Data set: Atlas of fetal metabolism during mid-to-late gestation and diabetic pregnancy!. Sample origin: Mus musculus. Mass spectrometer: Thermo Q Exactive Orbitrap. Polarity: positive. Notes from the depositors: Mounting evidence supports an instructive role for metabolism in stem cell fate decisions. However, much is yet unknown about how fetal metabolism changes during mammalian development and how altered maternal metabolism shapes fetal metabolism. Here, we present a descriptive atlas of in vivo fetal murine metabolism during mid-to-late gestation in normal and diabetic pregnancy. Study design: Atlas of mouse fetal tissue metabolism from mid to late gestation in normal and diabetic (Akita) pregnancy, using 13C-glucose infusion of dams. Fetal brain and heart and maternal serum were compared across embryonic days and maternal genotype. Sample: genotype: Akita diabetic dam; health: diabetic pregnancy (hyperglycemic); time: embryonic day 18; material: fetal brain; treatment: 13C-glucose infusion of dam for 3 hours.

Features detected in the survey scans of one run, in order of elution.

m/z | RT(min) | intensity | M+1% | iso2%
228.2680 | 25.67 | 8.0e3 | - | -
239.0404 | 25.67 | 4.8e3 | - | -
380.3358 | 25.67 | 4.0e3 | - | -
170.0811 | 25.67 | 4.0e3 | - | -
294.1326 | 25.67 | 3.8e3 | - | -
154.1224 | 25.67 | 3.7e3 | - | -
240.1225 | 25.67 | 3.6e3 | - | -
468.3879 | 25.73 | 4.0e3 | - | -
194.1289 | 25.73 | 3.8e3 | - | -
285.1799 | 25.73 | 3.8e3 | - | -
155.0812 | 25.79 | 3.7e3 | - | -
212.0130 | 25.85 | 3.9e4 | - | -
212.1154 | 25.85 | 8.5e3 | - | -
104.0427 | 25.85 | 4.6e3 | - | -
215.1385 | 25.85 | 4.3e3 | - | -
212.1299 | 25.91 | 3.5e4 | - | -
171.1201 | 25.91 | 8.1e3 | - | -
150.0758 | 25.91 | 4.0e3 | - | -
452.3935 | 25.91 | 3.9e3 | - | -
204.0862 | 25.91 | 3.9e3 | - | -
212.1784 | 25.96 | 3.8e4 | - | -
212.1252 | 26.03 | 2.3e4 | - | -
212.0159 | 26.03 | 1.8e4 | - | -
171.1719 | 26.03 | 1.1e4 | - | -
326.2066 | 26.03 | 3.8e3 | - | -
218.2113 | 26.03 | 3.7e3 | - | -
212.0586 | 26.15 | 3.4e4 | - | -
251.1270 | 26.15 | 4.3e3 | - | -
422.1837 | 26.15 | 3.7e3 | - | -
171.1050 | 26.21 | 7.3e3 | - | -
187.2246 | 26.21 | 5.1e3 | - | -
196.1176 | 26.21 | 4.8e3 | - | -
538.0116 | 26.21 | 4.1e3 | - | -
200.2369 | 26.26 | 7.5e3 | - | -
239.1284 | 26.26 | 5.2e3 | - | -
309.1800 | 26.26 | 4.0e3 | - | -
222.1486 | 26.26 | 3.9e3 | - | -
380.3359 | 26.26 | 3.7e3 | - | -
239.1785 | 26.26 | 3.6e3 | - | -
174.1850 | 26.33 | 5.9e3 | - | -
177.0855 | 26.33 | 5.0e3 | - | -
257.2213 | 26.33 | 4.1e3 | - | -
158.1901 | 26.39 | 3.1e4 | - | -
213.1954 | 26.39 | 7.0e3 | - | -
214.2162 | 26.39 | 5.4e3 | - | -
223.1685 | 26.39 | 4.6e3 | - | -
201.1482 | 26.39 | 4.1e3 | - | -
240.1352 | 26.39 | 4.1e3 | - | -
195.1130 | 26.39 | 3.6e3 | - | -
179.1063 | 26.44 | 4.1e3 | - | -
199.0965 | 26.44 | 3.9e3 | - | -
209.1530 | 26.50 | 3.6e3 | - | -
123.1169 | 26.56 | 4.3e3 | - | -
331.1853 | 26.56 | 4.0e3 | - | -
294.1325 | 26.56 | 3.9e3 | - | -
198.1487 | 26.56 | 3.9e3 | - | -
268.1030 | 26.56 | 3.8e3 | - | -
186.2214 | 26.62 | 3.5e4 | - | -
171.1201 | 26.68 | 7.2e3 | - | -
104.0823 | 26.68 | 5.5e3 | - | -
91.0546 | 26.74 | 4.8e3 | - | -
138.0548 | 26.74 | 4.3e3 | - | -
526.4301 | 26.79 | 4.6e3 | - | -
118.1002 | 26.79 | 4.1e3 | - | -
208.9344 | 26.79 | 4.0e3 | - | -
231.1585 | 26.79 | 3.8e3 | - | -
212.0618 | 26.85 | 4.4e4 | - | -
212.0538 | 26.85 | 9.6e3 | - | -
174.0758 | 26.85 | 4.6e3 | - | -
82.0531 | 26.85 | 4.0e3 | - | -
241.2158 | 26.85 | 3.8e3 | - | -
212.1764 | 26.91 | 4.7e4 | - | -
171.1731 | 26.91 | 1.3e4 | - | -
239.2365 | 26.91 | 5.0e3 | - | -
194.1289 | 26.97 | 4.6e3 | - | -
141.0656 | 26.97 | 4.5e3 | - | -
184.0965 | 26.97 | 4.3e3 | - | -
113.0599 | 26.97 | 4.2e3 | - | -
331.1726 | 26.97 | 4.1e3 | - | -
159.0650 | 26.97 | 3.9e3 | - | -
199.0965 | 26.97 | 3.8e3 | - | -
152.0703 | 27.03 | 3.8e3 | - | -
225.1843 | 27.09 | 3.8e3 | - | -
212.1084 | 27.15 | 1.2e4 | - | -
170.0810 | 27.15 | 3.8e3 | - | -
180.1129 | 27.27 | 3.9e3 | - | -
171.1200 | 27.33 | 6.9e3 | - | -
287.2209 | 27.33 | 4.5e3 | - | -
468.3882 | 27.33 | 4.1e3 | - | -
201.1481 | 27.33 | 4.0e3 | - | -
331.1855 | 27.33 | 3.9e3 | - | -
192.1381 | 27.45 | 4.2e3 | - | -
216.2319 | 27.50 | 4.1e3 | - | -
204.0862 | 27.57 | 5.0e3 | - | -
199.0965 | 27.57 | 4.4e3 | - | -
